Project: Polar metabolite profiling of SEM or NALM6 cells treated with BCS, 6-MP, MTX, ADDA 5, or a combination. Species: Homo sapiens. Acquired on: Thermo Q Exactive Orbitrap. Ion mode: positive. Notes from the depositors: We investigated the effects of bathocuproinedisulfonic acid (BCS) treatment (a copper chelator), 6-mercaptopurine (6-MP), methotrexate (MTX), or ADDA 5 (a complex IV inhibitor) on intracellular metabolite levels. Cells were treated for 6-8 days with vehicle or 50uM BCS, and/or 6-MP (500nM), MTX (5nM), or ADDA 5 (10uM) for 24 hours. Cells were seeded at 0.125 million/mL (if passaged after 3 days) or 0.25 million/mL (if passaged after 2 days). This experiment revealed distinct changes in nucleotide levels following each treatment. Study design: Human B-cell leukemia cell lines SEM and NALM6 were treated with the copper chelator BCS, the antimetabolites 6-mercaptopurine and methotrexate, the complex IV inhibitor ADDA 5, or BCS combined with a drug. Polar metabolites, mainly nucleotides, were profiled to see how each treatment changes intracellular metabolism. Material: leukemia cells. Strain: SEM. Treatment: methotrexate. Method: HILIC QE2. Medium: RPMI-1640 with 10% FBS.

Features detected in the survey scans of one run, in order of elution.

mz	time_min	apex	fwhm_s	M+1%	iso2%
194.045	14.04	9.5e5	12	11	-
212.055	14.04	7.5e5	12	10	-
286.055	14.04	7.3e5	12	13	-
258.061	14.04	5.8e5	12	11	-
188.176	14.04	5.2e5	128	-	-
687.110	14.04	2.4e5	11	34	-
474.085	14.04	2.1e5	57	24	-
240.050	14.04	1.9e5	14	-	-
388.022	14.04	1.8e5	18	-	-
176.034	14.04	1.4e5	12	-	-
73.902	14.04	1.4e5	8	-	-
425.140	14.04	1.2e5	12	-	-
366.040	14.07	8.0e5	17	13	-
464.007	14.07	2.3e5	17	17	-
385.072	14.07	1.6e5	15	-	-
166.050	14.07	1.5e5	14	-	-
203.103	14.07	1.4e5	52	-	-
714.559	14.09	1.6e5	11	50	-
714.725	14.12	1.3e5	21	-	-
130.086	14.20	1.3e6	20	7	-
147.113	14.20	1.1e6	14	7	-
403.048	14.20	1.7e5	20	-	-
154.124	14.22	1.6e5	21	-	-
101.071	14.25	4.9e5	64	-	-
74.096	14.27	7.6e5	273	-	-
177.109	14.27	1.7e5	22	-	-
90.095	14.27	1.3e5	20	-	-
199.091	14.30	1.5e5	20	-	-
366.066	14.61	2.3e5	20	16	-
70.065	14.61	2.0e5	8	-	-
371.021	14.61	1.8e5	21	-	-
158.092	14.63	9.7e5	9	-	-
130.097	14.71	8.8e5	11	-	-
102.055	14.71	6.4e5	21	-	-
175.129	14.71	2.0e5	27	-	-
175.125	14.73	2.9e5	23	-	-
157.108	14.73	1.5e5	26	-	-
149.023	14.76	1.4e6	43	-	-
197.101	14.76	1.1e6	23	-	-
219.083	14.76	5.2e5	24	9	-
70.065	14.76	3.4e5	20	-	-
176.116	14.78	9.9e5	27	7	-
175.108	14.78	2.2e5	9	-	-
179.090	14.78	1.7e5	23	-	-
229.091	14.78	1.7e5	23	-	-
158.092	14.81	1.3e6	14	-	-
184.124	14.81	8.2e5	27	-	-
175.111	14.81	4.7e5	24	-	-
175.113	14.81	4.2e5	21	-	-
184.130	14.81	3.1e5	26	-	-
116.071	14.81	3.1e5	27	-	-
207.109	14.86	3.6e5	24	-	-
167.104	14.86	3.1e5	23	-	-
138.105	14.88	2.8e5	26	-	-
185.136	14.88	1.4e5	20	-	-
185.121	14.88	1.4e5	21	-	-
101.071	14.91	4.0e5	65	-	-
158.092	14.93	9.3e5	11	-	-
277.199	14.96	2.3e5	505	-	-
543.047	14.96	2.2e5	17	33	-
74.096	14.98	8.5e5	27	-	-
521.064	14.98	6.6e5	20	22	7
102.055	15.06	6.2e5	302	-	-
149.023	15.42	1.2e6	56	-	-
409.072	15.76	1.2e5	17	14	-
172.133	15.86	1.4e5	473	-	-
434.956	15.91	3.3e5	20	17	7
456.938	15.94	4.8e5	22	-	-
430.000	15.94	3.6e5	20	15	8
207.098	16.09	1.4e5	39	-	-
88.076	16.14	7.0e5	250	-	-
149.023	16.30	1.2e6	70	-	-
276.195	16.45	1.0e6	521	-	-
798.997	16.48	2.0e5	26	35	24
74.096	16.74	9.4e5	202	-	-
176.103	16.95	1.4e6	34	7	-
135.102	16.97	7.3e5	315	-	-
128.954	17.10	9.2e5	121	-	-
421.000	17.33	1.5e5	20	15	-
149.023	17.39	1.1e6	8	-	-
128.954	17.41	1.0e6	20	-	-
149.023	17.54	1.1e6	14	-	-
128.954	17.67	1.4e6	14	-	-
191.164	17.67	1.3e5	478	-	-
142.939	17.70	1.8e5	198	-	-
374.903	17.72	1.5e5	120	-	-
149.023	17.88	1.1e6	17	-	-
135.077	17.88	1.7e5	30	-	-
143.040	17.96	1.7e5	209	-	-
149.023	18.11	1.1e6	12	-	-
296.926	18.11	1.5e5	76	-	-
164.921	18.24	6.2e5	132	-	-
164.930	18.24	1.6e5	82	-	-
186.944	18.27	3.5e5	47	11	15
144.928	18.27	3.4e5	47	-	-
202.922	18.27	1.4e5	43	-	-
204.913	18.29	2.9e5	26	-	-
226.936	18.29	2.0e5	28	19	17
270.884	18.29	1.9e5	12	-	-
186.912	18.29	1.4e5	17	-	-
